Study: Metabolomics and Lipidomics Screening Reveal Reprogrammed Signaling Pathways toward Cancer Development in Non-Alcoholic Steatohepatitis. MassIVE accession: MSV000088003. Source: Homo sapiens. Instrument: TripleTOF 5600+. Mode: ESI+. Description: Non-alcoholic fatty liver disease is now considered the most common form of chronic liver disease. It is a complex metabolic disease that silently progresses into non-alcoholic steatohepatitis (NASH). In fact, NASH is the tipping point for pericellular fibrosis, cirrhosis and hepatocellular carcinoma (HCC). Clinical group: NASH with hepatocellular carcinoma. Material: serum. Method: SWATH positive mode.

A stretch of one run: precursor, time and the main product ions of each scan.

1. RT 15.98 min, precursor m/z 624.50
# m/e;RA
355.070;24
484.131;31
610.190;30
611.192;28
612.184;16
613.335;32
615.336;17
616.173;100
617.172;38
618.177;22

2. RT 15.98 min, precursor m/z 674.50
# m/e;RA
429.090;56
443.323;48
652.327;48
653.326;100
655.321;50
657.351;62
659.319;74
661.403;65
667.369;48
669.280;54

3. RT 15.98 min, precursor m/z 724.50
# m/e;RA
704.486;40
705.407;59
709.429;55
710.427;100
711.451;49
715.368;46
717.216;40
717.341;56
721.390;35
722.432;77

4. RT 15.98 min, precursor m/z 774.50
# m/e;RA
184.074;42
753.442;28
755.344;37
758.565;100
759.560;34
760.354;26
766.386;38
768.495;32
769.347;27
772.530;39

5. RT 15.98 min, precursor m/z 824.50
# m/e;RA
425.141;78
801.428;56
810.517;74
811.400;63
812.536;55
813.497;82
816.573;98
818.557;53
819.185;98
820.523;100

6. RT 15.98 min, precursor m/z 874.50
# m/e;RA
853.000;55
855.455;57
856.563;96
860.594;100
861.490;59
862.414;100
864.470;59
865.550;98
866.387;72
866.598;61

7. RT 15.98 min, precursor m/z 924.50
# m/e;RA
702.349;44
824.344;43
867.260;44
906.403;42
907.440;100
908.418;61
909.923;48
910.641;52
917.969;48
921.536;58

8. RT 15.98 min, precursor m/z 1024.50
# m/e;RA
556.268;65
956.127;74
1006.524;62
1009.553;66
1010.173;62
1011.604;62
1013.604;64
1020.630;79
1021.515;100
1022.446;62

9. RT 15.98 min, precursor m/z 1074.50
# m/e;RA
416.208;79
684.322;93
704.368;89
1051.884;70
1052.486;83
1057.532;89
1058.552;100
1059.452;97
1061.136;90
1072.537;90

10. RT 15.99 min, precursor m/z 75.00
# m/e;RA
53.001;8
53.038;5
55.055;4
58.028;8
59.049;100
60.080;10
61.039;11
69.045;21
72.080;7

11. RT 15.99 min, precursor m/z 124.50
# m/e;RA
58.065;65
59.049;22
59.073;21
65.038;18
72.082;8
73.065;13
77.038;9
118.087;100
121.031;9
122.097;15

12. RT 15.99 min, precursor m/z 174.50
# m/e;RA
105.068;28
133.064;21
135.042;39
149.021;43
155.098;18
158.152;100
163.038;19
164.140;17
171.148;28
172.093;17

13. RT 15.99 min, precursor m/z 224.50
# m/e;RA
95.086;38
133.093;26
149.023;100
155.143;34
159.066;40
165.056;31
177.120;30
205.159;86
214.253;33
220.187;42

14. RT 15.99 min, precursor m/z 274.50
# m/e;RA
106.084;6
135.079;5
149.022;100
150.025;10
205.084;4
214.039;10
215.047;7
227.199;5
256.300;16
261.218;4

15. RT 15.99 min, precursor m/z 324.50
# m/e;RA
230.038;32
231.043;30
232.038;19
279.234;56
302.305;100
303.310;25
310.239;25
312.324;31
314.340;40
320.297;22

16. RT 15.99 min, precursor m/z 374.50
# m/e;RA
119.049;17
149.023;48
351.198;21
353.210;100
354.212;21
355.212;13
362.323;17
365.279;21
370.294;69
371.301;25

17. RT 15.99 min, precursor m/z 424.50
# m/e;RA
119.049;30
119.083;42
267.121;53
407.275;38
409.165;100
409.283;33
410.167;41
414.298;50
415.210;37
419.224;44

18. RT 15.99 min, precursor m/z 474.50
# m/e;RA
184.072;100
341.016;34
429.086;30
440.326;42
445.117;46
453.164;68
464.284;40
465.299;23
467.293;35
469.287;27

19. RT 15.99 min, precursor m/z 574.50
# m/e;RA
464.283;49
483.122;90
484.119;30
528.177;45
542.195;100
543.194;39
556.277;43
560.203;84
561.316;32
563.330;29

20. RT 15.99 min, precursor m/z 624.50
# m/e;RA
484.126;29
584.140;21
601.331;22
610.183;34
611.179;29
613.331;33
615.331;25
616.170;100
617.170;49
618.169;25

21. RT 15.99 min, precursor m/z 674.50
# m/e;RA
329.147;50
429.088;50
487.355;50
651.296;88
654.389;75
657.354;68
659.273;55
661.371;100
665.400;52
669.282;63

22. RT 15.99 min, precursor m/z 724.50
# m/e;RA
323.329;36
706.455;32
708.396;77
709.413;48
710.427;100
712.444;33
715.248;58
715.375;41
717.343;68
719.357;39

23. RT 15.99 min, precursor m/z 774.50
# m/e;RA
184.074;68
756.404;36
757.375;67
758.219;34
758.562;100
759.381;41
759.593;45
761.220;39
771.408;41
772.538;40

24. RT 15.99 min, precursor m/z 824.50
# m/e;RA
425.131;49
806.575;76
809.389;45
815.467;52
816.582;100
817.419;66
817.575;49
818.573;45
820.521;89
821.521;87

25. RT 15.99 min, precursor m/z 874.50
# m/e;RA
453.162;75
851.233;90
851.497;97
856.714;76
857.367;73
858.298;79
858.594;100
860.610;91
863.516;79
864.468;73

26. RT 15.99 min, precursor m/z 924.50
# m/e;RA
532.283;68
901.539;64
902.613;56
904.474;52
905.399;70
907.426;100
912.288;73
912.966;50
913.387;56
919.474;50

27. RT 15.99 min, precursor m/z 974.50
# m/e;RA
954.272;58
954.601;58
955.206;69
956.591;69
963.305;78
964.659;56
966.574;65
969.563;88
970.555;100
972.406;72

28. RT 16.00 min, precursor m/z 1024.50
# m/e;RA
416.222;65
1000.461;60
1004.319;100
1006.953;74
1007.541;69
1010.840;65
1013.538;58
1020.296;89
1020.519;57
1022.522;66

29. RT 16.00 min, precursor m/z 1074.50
# m/e;RA
416.212;99
1053.443;73
1056.829;79
1057.008;86
1057.644;71
1058.635;80
1061.591;74
1069.355;75
1070.750;100
1072.109;69

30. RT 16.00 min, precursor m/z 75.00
# m/e;RA
51.023;4
52.033;6
53.002;12
53.039;8
57.059;5
59.050;100
60.081;5
61.038;18
69.044;12
72.078;7

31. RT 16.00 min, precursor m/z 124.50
# m/e;RA
58.065;47
59.050;19
59.072;10
65.038;12
72.082;17
73.065;12
114.092;7
118.086;100
121.030;17
121.088;8

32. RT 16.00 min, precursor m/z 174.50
# m/e;RA
55.053;22
135.042;34
135.104;29
149.022;84
156.075;25
158.091;25
158.152;100
162.113;28
163.038;34
170.090;23

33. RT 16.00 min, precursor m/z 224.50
# m/e;RA
77.038;33
81.069;32
95.084;37
137.129;36
149.022;100
155.141;45
159.063;36
165.053;47
205.157;87
220.178;35

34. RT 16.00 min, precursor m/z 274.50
# m/e;RA
106.087;4
135.082;5
149.024;100
150.027;15
205.087;8
214.042;7
215.049;5
227.201;5
256.301;12
270.283;5

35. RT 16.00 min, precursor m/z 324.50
# m/e;RA
112.895;15
230.037;32
231.044;37
279.230;54
302.306;100
303.307;18
310.235;22
312.326;34
314.345;40
320.296;27

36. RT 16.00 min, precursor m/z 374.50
# m/e;RA
119.047;28
149.022;43
267.122;18
351.194;21
353.208;100
354.209;32
355.064;20
365.281;19
370.293;70
371.303;22

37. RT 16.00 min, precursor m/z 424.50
# m/e;RA
119.047;30
119.084;29
267.120;34
409.162;100
409.251;29
410.158;24
414.304;48
415.209;44
419.216;40
421.237;35

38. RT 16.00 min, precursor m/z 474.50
# m/e;RA
184.072;100
341.017;41
429.086;27
440.331;19
445.118;30
453.166;57
461.232;24
464.283;78
466.299;29
469.275;29

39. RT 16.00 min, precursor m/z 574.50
# m/e;RA
464.277;57
483.120;80
542.190;100
543.191;39
553.282;32
556.278;43
557.281;26
560.202;64
561.201;35
563.330;30

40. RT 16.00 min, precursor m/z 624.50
# m/e;RA
355.069;27
399.323;22
484.128;25
601.334;20
610.180;44
611.182;28
612.176;18
613.326;33
616.164;100
617.167;43

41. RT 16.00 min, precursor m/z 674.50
# m/e;RA
429.091;45
652.316;54
657.357;54
659.282;49
660.269;45
660.459;44
661.250;42
661.385;100
663.395;58
664.320;45

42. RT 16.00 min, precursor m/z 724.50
# m/e;RA
337.233;42
425.137;49
702.380;45
705.410;76
707.422;56
708.421;51
710.422;100
717.347;71
719.368;53
722.433;79

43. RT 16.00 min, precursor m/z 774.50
# m/e;RA
184.073;51
755.376;32
757.380;27
758.223;25
758.570;100
759.568;39
761.372;26
769.315;27
769.474;31
772.542;35

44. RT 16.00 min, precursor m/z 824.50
# m/e;RA
425.137;100
801.343;32
803.171;26
806.584;55
807.554;44
814.447;24
817.328;29
818.532;32
819.487;35
820.529;36

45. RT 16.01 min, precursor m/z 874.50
# m/e;RA
851.462;92
851.668;65
852.430;65
853.394;99
858.390;92
859.798;78
860.573;68
866.545;68
868.350;69
868.497;100

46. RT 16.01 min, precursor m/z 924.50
# m/e;RA
694.345;50
899.008;50
907.432;92
908.482;70
909.248;52
909.400;53
913.026;66
914.701;46
920.520;63
922.527;100

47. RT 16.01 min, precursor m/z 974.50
# m/e;RA
416.210;75
952.442;72
964.622;100
965.507;76
966.394;73
967.589;95
970.238;95
971.448;98
972.017;89
972.209;84

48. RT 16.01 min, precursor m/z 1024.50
# m/e;RA
416.220;66
702.335;53
1006.562;50
1008.158;50
1012.418;46
1013.498;54
1015.619;100
1019.749;46
1022.152;48
1022.701;46

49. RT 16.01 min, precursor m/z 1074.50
# m/e;RA
416.203;100
1051.711;50
1052.287;68
1053.541;55
1057.600;55
1060.617;53
1061.126;61
1063.193;57
1064.254;61
1066.689;48

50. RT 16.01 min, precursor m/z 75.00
# m/e;RA
53.001;27
53.037;9
57.053;6
59.049;100
60.048;9
60.082;15
61.028;13
65.036;10
69.043;14
72.079;16

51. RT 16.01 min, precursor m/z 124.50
# m/e;RA
58.064;67
59.049;30
59.072;16
65.037;18
73.066;17
79.054;12
108.079;13
114.084;11
118.086;100
121.028;20

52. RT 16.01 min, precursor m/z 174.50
# m/e;RA
93.067;22
131.081;24
133.062;19
135.042;42
149.024;79
157.084;20
158.153;100
162.111;31
163.039;21
163.120;20

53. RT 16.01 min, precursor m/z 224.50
# m/e;RA
95.083;26
135.080;22
149.021;96
155.140;43
159.065;32
165.051;27
205.155;100
214.249;27
217.104;22
220.183;27

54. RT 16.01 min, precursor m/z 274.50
# m/e;RA
106.084;6
119.050;4
149.023;100
150.025;9
195.101;4
205.085;7
214.040;5
215.049;6
256.297;17

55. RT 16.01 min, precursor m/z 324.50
# m/e;RA
230.038;36
231.042;47
279.230;99
297.242;29
302.305;100
303.304;33
307.250;27
312.328;40
314.337;48
320.294;59

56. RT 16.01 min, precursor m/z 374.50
# m/e;RA
119.049;21
149.024;41
351.191;22
353.207;100
354.216;27
361.183;17
362.322;15
365.278;26
370.296;35
371.298;21

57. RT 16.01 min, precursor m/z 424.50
# m/e;RA
119.050;47
119.085;26
267.122;78
387.180;26
395.307;35
409.161;100
410.165;45
414.304;64
415.219;43
419.223;31

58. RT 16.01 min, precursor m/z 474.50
# m/e;RA
184.076;100
341.021;53
429.089;30
445.119;37
453.169;62
461.230;31
464.293;80
465.289;36
467.296;34
469.293;41

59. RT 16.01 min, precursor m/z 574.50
# m/e;RA
464.283;63
483.121;65
528.175;30
542.194;100
543.196;35
556.281;68
558.288;29
560.205;65
561.213;42
563.348;32

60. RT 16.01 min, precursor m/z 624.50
# m/e;RA
355.068;24
484.127;24
601.326;23
610.181;50
611.183;41
612.183;26
613.334;32
615.343;25
616.166;100
617.173;47
